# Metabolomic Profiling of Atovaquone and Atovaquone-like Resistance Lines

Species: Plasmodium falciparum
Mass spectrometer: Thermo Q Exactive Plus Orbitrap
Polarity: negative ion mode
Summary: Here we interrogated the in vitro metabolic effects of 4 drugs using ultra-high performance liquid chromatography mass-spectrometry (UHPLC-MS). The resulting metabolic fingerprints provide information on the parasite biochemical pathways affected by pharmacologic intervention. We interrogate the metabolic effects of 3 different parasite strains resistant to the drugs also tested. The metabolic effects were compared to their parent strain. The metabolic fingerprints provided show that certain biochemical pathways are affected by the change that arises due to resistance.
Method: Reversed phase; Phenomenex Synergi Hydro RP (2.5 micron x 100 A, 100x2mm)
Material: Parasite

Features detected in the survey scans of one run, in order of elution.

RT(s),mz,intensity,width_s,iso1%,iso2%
1176,544.433,2.3e5,6,32,-
1176,533.417,5.0e4,5,-,-
1176,599.474,5.1e4,3,-,-
1177,514.423,3.1e5,5,29,-
1177,326.165,3.0e5,5,-,-
1177,256.192,2.9e5,9,17,-
1177,529.386,2.8e5,5,31,-
1177,497.396,2.6e5,6,28,-
1177,334.208,2.6e5,6,-,-
1177,279.244,2.3e5,6,-,-
1177,583.433,2.2e5,8,31,-
1177,530.418,2.1e5,6,33,-
1177,501.391,1.9e5,6,30,-
1177,480.381,1.7e5,5,27,-
1177,598.444,1.6e5,6,38,-
1177,401.258,1.4e5,6,-,-
1177,479.311,1.4e5,6,-,-
1177,531.402,1.3e5,8,-,-
1177,471.381,1.3e5,13,-,-
1177,736.508,1.2e5,4,-,-
1177,457.329,1.2e5,7,-,-
1177,600.460,1.1e5,7,-,-
1177,516.402,8.9e4,6,-,-
1177,510.428,8.9e4,4,-,-
1177,556.433,8.2e4,5,-,-
1177,554.417,8.0e4,7,-,-
1177,528.438,7.8e4,5,-,-
1177,545.381,7.6e4,5,-,-
1177,496.412,7.4e4,4,-,-
1177,473.396,7.3e4,27,-,-
1177,489.391,7.2e4,6,-,-
1177,624.460,7.2e4,6,-,-
1177,324.255,6.8e4,25,-,-
1177,445.365,6.5e4,6,-,-
1177,598.481,6.2e4,11,-,-
1177,570.412,6.2e4,4,-,-
1177,644.559,6.0e4,2,-,-
1177,332.187,5.6e4,5,-,-
1177,388.227,5.5e4,5,-,-
1177,552.438,5.4e4,2,-,-
1177,557.418,5.4e4,5,-,-
1177,543.402,5.4e4,4,-,-
1177,473.359,5.2e4,9,-,-
1177,562.451,5.2e4,4,-,-
1177,551.407,5.0e4,11,-,-
1177,403.282,4.7e4,5,-,-
1177,428.277,4.7e4,3,-,-
1177,586.481,3.2e5,5,33,-
1177,350.217,2.7e5,7,-,-
1177,337.250,2.5e5,11,22,-
1177,582.449,2.4e5,10,-,-
1177,584.465,2.3e5,7,34,-
1177,525.391,1.7e5,6,-,-
1177,528.402,1.5e5,5,-,-
1177,568.433,1.5e5,6,32,-
1177,349.220,1.3e5,7,-,-
1177,566.454,1.1e5,8,-,-
1177,592.433,1.0e5,10,-,-
1177,572.465,9.1e4,5,-,-
1177,394.183,8.4e4,7,-,-
1177,626.439,7.6e4,4,-,-
1177,497.233,7.4e4,6,-,-
1177,553.423,7.3e4,10,-,-
1177,565.345,7.3e4,5,-,-
1177,509.396,7.0e4,5,-,-
1177,542.417,7.0e4,9,-,-
1177,612.460,6.8e4,8,-,-
1177,510.391,6.5e4,9,-,-
1177,570.449,6.5e4,8,-,-
1177,298.164,6.4e4,6,-,-
1177,293.193,6.1e4,5,-,-
1177,455.349,6.1e4,18,-,-
1177,570.485,6.0e4,4,-,-
1177,322.224,5.4e4,4,-,-
1177,610.444,5.3e4,8,-,-
1177,402.286,5.3e4,16,-,-
1177,651.507,5.0e4,16,-,-
1177,527.407,5.0e4,5,-,-
1177,555.402,4.7e4,4,-,-
1177,608.465,4.7e4,6,-,-
1178,515.407,3.3e5,7,29,-
1178,539.407,1.2e5,5,-,-
1178,455.277,6.4e4,12,-,-
1179,370.216,1.2e5,6,-,-
1179,292.205,7.7e4,5,-,-
1179,526.422,6.9e4,9,-,-
1179,540.438,5.5e4,6,-,-
1179,564.439,1.3e5,6,38,-
1179,345.240,1.1e5,23,-,-
1179,424.307,1.0e5,5,-,-
1179,561.391,7.8e4,5,-,-
1179,422.291,6.9e4,6,-,-
1180,535.373,2.4e5,5,29,-
1180,617.454,2.4e5,5,36,-
1180,529.422,1.5e5,5,21,-
1180,309.255,1.3e5,6,-,-
1180,648.496,1.1e5,6,-,-
1180,581.418,1.0e5,9,-,-
1180,539.443,8.6e4,4,-,-
1180,563.407,6.4e4,7,-,-
1180,532.413,5.1e4,2,-,-
1180,648.460,4.9e4,6,-,-
1180,636.497,1.4e5,8,44,-
1180,650.476,1.1e5,9,-,-
1180,427.354,1.0e5,36,-,-
1180,530.346,6.3e4,3,-,-
1180,624.496,5.8e4,8,-,-
1180,599.429,5.5e4,7,-,-
1180,433.271,5.3e4,59,-,-
1180,579.402,5.1e4,11,-,-
1180,378.196,5.1e4,4,-,-
1180,347.255,5.0e4,6,-,-
1180,456.426,4.7e4,22,-,-
1180,531.342,4.7e4,4,-,-
1180,664.491,4.6e4,13,-,-
1181,397.271,2.4e5,24,25,-
1181,567.438,1.5e5,9,24,-
1181,638.512,1.5e5,7,39,-
1181,369.312,1.4e5,8,-,-
1181,587.405,1.2e5,4,-,-
1181,652.491,1.1e5,8,37,-
1181,535.412,1.0e5,5,-,-
1181,583.452,8.0e4,11,-,-
1181,510.363,6.2e4,5,-,-
1181,451.355,6.1e4,18,-,-
1181,442.318,6.1e4,6,-,-
1181,386.240,5.9e4,5,-,-
1181,620.464,5.7e4,7,-,-
1181,385.344,5.7e4,9,-,-
1181,365.318,5.4e4,7,-,-
1181,581.454,5.2e4,4,-,-
1181,549.428,5.0e4,4,-,-
1181,484.449,4.8e4,8,-,-
1181,678.471,4.7e4,5,-,-
1181,632.465,4.7e4,12,-,-
1182,364.211,2.9e5,6,18,-
1182,279.208,2.8e5,9,17,-
1182,445.200,2.2e5,6,22,-
1182,499.376,1.9e5,8,28,-
1182,634.481,1.7e5,6,34,-
1182,526.459,1.1e5,21,38,-
1182,651.460,1.1e5,5,-,-
1182,359.184,9.7e4,6,-,-
1182,470.397,9.3e4,8,-,-
1182,344.225,7.3e4,5,-,-
1182,619.471,6.0e4,5,-,-
1182,560.396,5.2e4,3,-,-
1182,430.871,4.9e4,4,-,-
1182,252.197,3.0e5,11,19,-
1182,308.200,2.5e5,7,16,31
1182,387.287,1.4e5,15,22,-
1182,635.465,9.5e4,6,-,-
1182,331.239,7.4e4,10,-,-
1182,622.481,6.4e4,9,-,-
1182,428.874,4.8e4,4,-,-
1183,352.250,3.3e5,33,-,-
1183,396.276,3.2e5,10,22,19
1183,321.219,2.0e5,6,23,-
1183,650.512,7.3e4,6,-,-
1183,371.256,2.7e5,16,-,-
1183,437.302,2.2e5,25,25,-
1183,480.417,1.2e5,10,27,-
1183,594.449,7.4e4,12,-,-
1183,383.328,5.5e4,6,-,-
1184,302.197,5.9e4,12,-,-
1185,286.202,1.5e5,9,-,-
1185,411.360,4.8e4,9,-,-
1185,355.261,3.4e5,12,23,-
1185,427.318,3.2e5,9,22,-
1185,295.239,1.5e5,9,-,-
1185,391.274,1.5e5,15,-,-
1185,439.282,1.1e5,12,-,-
1185,363.266,7.1e4,22,-,-
1185,606.449,6.3e4,6,-,-
1185,294.219,5.0e4,5,-,-
1185,430.301,4.7e4,7,-,-
1186,320.223,1.8e5,11,22,-
1186,257.166,1.7e5,6,-,-
1186,888.938,1.6e5,5,-,-
1186,421.970,1.1e5,6,-,-
1186,367.297,9.6e4,9,-,-
1186,444.467,8.5e4,6,-,-
1186,271.192,7.3e4,5,-,-
1186,371.263,5.2e4,9,-,-
1186,392.228,4.6e4,5,-,-
1186,469.438,3.2e5,19,29,-
1186,356.281,1.6e5,8,23,-
1186,403.274,9.6e4,8,-,-
1186,499.249,8.0e4,8,-,-
1186,400.290,6.7e4,15,-,-
1186,307.203,6.7e4,6,-,-
1186,350.282,5.7e4,7,-,-
1186,487.248,5.3e4,13,-,-
1186,483.217,5.2e4,10,-,-
1186,430.293,4.9e4,7,-,-
1186,391.255,4.8e4,15,-,-
1186,496.977,4.8e4,4,-,-
1187,291.160,1.7e5,10,22,-
1187,340.250,1.4e5,19,-,-
1187,250.181,1.1e5,9,-,-
